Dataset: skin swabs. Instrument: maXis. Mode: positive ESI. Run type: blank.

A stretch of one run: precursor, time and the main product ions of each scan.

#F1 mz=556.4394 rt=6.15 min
133.0911 [73]
147.1071 [112]
171.1742 [61]
175.0956 [56]
191.1268 [120]
254.2504 [94]
273.2509 [60]
539.4185 [245]
540.4146 [110]
556.4413 [999]

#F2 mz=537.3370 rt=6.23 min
89.0594 [76]
133.0862 [152]
189.1136 [69]
227.1997 [999]
228.1197 [70]
228.2048 [70]
377.2270 [64]
495.3460 [84]
534.3415 [65]
537.3414 [657]

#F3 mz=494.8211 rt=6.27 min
133.0850 [166]
178.1121 [45]
227.1998 [999]
228.2016 [108]
229.2133 [39]
311.1988 [52]
331.2603 [50]
486.3049 [48]
492.3499 [35]
493.3121 [629]

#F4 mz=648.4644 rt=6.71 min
133.0872 [108]
177.1118 [148]
261.2214 [81]
305.2487 [149]
306.2496 [53]
631.4398 [191]
632.4420 [62]
645.4102 [145]
646.4341 [163]
648.4677 [999]

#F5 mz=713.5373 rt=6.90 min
171.1748 [302]
191.1257 [226]
215.2007 [322]
229.2129 [495]
230.2230 [199]
259.2274 [325]
273.2419 [658]
274.2411 [207]
711.4427 [610]
713.5409 [999]

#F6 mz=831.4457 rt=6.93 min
147.1014 [18]
194.0488 [36]
225.1806 [18]
237.0778 [18]
745.3328 [29]
773.1695 [18]
827.4852 [34]
827.5424 [23]
828.4879 [32]
831.4514 [999]

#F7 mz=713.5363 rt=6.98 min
147.1005 [217]
171.1757 [219]
185.1875 [706]
229.2188 [999]
243.2287 [266]
273.2464 [219]
287.2580 [600]
709.4719 [215]
711.4652 [715]
713.5375 [873]

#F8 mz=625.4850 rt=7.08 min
131.1050 [286]
185.1901 [692]
205.1447 [331]
229.2165 [958]
243.2283 [476]
263.1896 [337]
273.2373 [301]
287.2576 [796]
623.3820 [463]
625.4890 [999]

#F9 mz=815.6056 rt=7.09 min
191.1265 [288]
215.2032 [350]
229.2163 [999]
230.2216 [296]
259.2262 [245]
273.2407 [410]
287.2572 [294]
293.1921 [244]
331.2868 [396]
815.6074 [819]

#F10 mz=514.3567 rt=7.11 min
89.0604 [482]
103.0764 [999]
129.0923 [475]
133.0867 [794]
147.1031 [521]
171.1734 [404]
213.1080 [418]
229.2159 [528]
273.2418 [909]
294.2079 [359]

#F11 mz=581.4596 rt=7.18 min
103.0804 [243]
147.1017 [343]
185.1886 [999]
205.1430 [251]
229.2164 [479]
243.2323 [609]
263.1840 [386]
287.2575 [477]
339.2297 [234]
581.4611 [741]

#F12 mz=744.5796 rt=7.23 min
89.0570 [28]
133.0872 [33]
185.1905 [36]
189.1441 [26]
229.2173 [76]
287.2596 [34]
715.4634 [36]
727.5583 [55]
742.4764 [31]
744.5844 [999]

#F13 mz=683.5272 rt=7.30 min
87.0801 [205]
161.1173 [465]
215.2020 [206]
229.2173 [999]
230.2179 [209]
243.2313 [213]
273.2473 [415]
287.2537 [601]
681.4468 [181]
683.5334 [831]

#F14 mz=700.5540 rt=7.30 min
171.1753 [30]
205.1467 [42]
215.2027 [34]
226.1021 [29]
228.1198 [155]
229.2198 [78]
230.2154 [35]
683.5268 [70]
684.5332 [40]
700.5574 [999]

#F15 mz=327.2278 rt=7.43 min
166.1505 [38]
189.1670 [39]
212.0100 [39]
281.1064 [18]
284.2971 [40]
324.8819 [14]
325.1275 [18]
325.2214 [28]
325.2640 [23]
327.2305 [999]

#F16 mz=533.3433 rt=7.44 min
89.0610 [57]
117.0909 [47]
133.0852 [64]
147.1061 [48]
177.1135 [53]
185.1885 [73]
229.2136 [53]
293.1979 [62]
531.3472 [58]
533.3478 [999]

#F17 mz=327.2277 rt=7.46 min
83.0850 [55]
177.1594 [33]
188.1245 [28]
189.1610 [55]
241.2540 [37]
274.7865 [16]
325.2758 [78]
327.2310 [999]

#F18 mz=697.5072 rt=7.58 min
133.1135 [38]
177.1541 [21]
229.2674 [39]
283.3232 [999]
284.3288 [147]
287.3202 [20]

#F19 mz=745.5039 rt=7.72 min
133.0836 [32]
215.1976 [30]
250.1796 [33]
310.2829 [29]
441.3800 [30]
442.2492 [22]
463.2505 [27]
687.4497 [22]
743.4777 [43]
745.5049 [999]

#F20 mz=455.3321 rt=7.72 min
84.0819 [86]
129.0508 [86]
131.1059 [72]
179.0019 [100]
237.1854 [82]
282.2800 [78]
293.0866 [79]
309.2218 [96]
329.2514 [80]
455.3324 [999]

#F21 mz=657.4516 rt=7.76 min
149.0994 [21]
205.1472 [24]
228.1201 [27]
243.2285 [34]
349.2770 [21]
375.1997 [26]
655.4224 [33]
655.4612 [21]
655.5184 [24]
657.4542 [999]

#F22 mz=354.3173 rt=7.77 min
89.0446 [106]
121.0727 [99]
131.0930 [144]
162.1019 [84]
313.2959 [166]
314.3095 [83]
331.3024 [999]
332.3087 [526]
352.3385 [77]
354.3184 [919]

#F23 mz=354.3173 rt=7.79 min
97.1040 [119]
113.0793 [155]
117.0735 [81]
121.0707 [95]
127.0948 [84]
147.0821 [108]
313.2883 [283]
331.3047 [999]
332.3022 [155]
354.3143 [993]

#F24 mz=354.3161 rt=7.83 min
99.0629 [172]
111.0605 [76]
113.0772 [87]
117.0729 [114]
147.0890 [65]
295.2763 [107]
313.2941 [305]
331.3019 [999]
332.3061 [282]
354.3175 [984]

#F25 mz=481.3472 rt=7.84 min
81.0314 [117]
101.0962 [102]
228.1223 [116]
261.0712 [107]
261.2152 [131]
264.2022 [145]
299.3529 [103]
313.2040 [130]
441.3700 [266]
481.3497 [999]

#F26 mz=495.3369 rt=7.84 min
83.0849 [76]
103.0643 [56]
158.1249 [51]
177.1087 [64]
243.2418 [48]
249.1642 [44]
251.2686 [47]
357.1872 [44]
493.2809 [49]
495.3383 [999]

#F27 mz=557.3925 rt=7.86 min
103.0751 [734]
171.1747 [549]
191.1346 [456]
205.1423 [509]
229.2148 [726]
241.1412 [369]
279.2008 [540]
286.7123 [371]
387.2251 [568]
554.4378 [999]

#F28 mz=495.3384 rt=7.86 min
103.0732 [42]
117.0942 [72]
133.0847 [42]
191.1514 [53]
229.2173 [50]
249.1705 [45]
274.1776 [70]
401.2604 [91]
466.8038 [45]
495.3381 [999]

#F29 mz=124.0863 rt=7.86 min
123.0909 [178]
123.1248 [11]
123.9645 [42]
124.0360 [231]
124.0858 [999]

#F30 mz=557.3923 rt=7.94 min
129.1004 [442]
185.1879 [691]
221.2018 [368]
228.0989 [442]
229.2171 [456]
240.2402 [410]
301.1679 [999]
533.3209 [428]
554.9088 [364]
555.3615 [354]
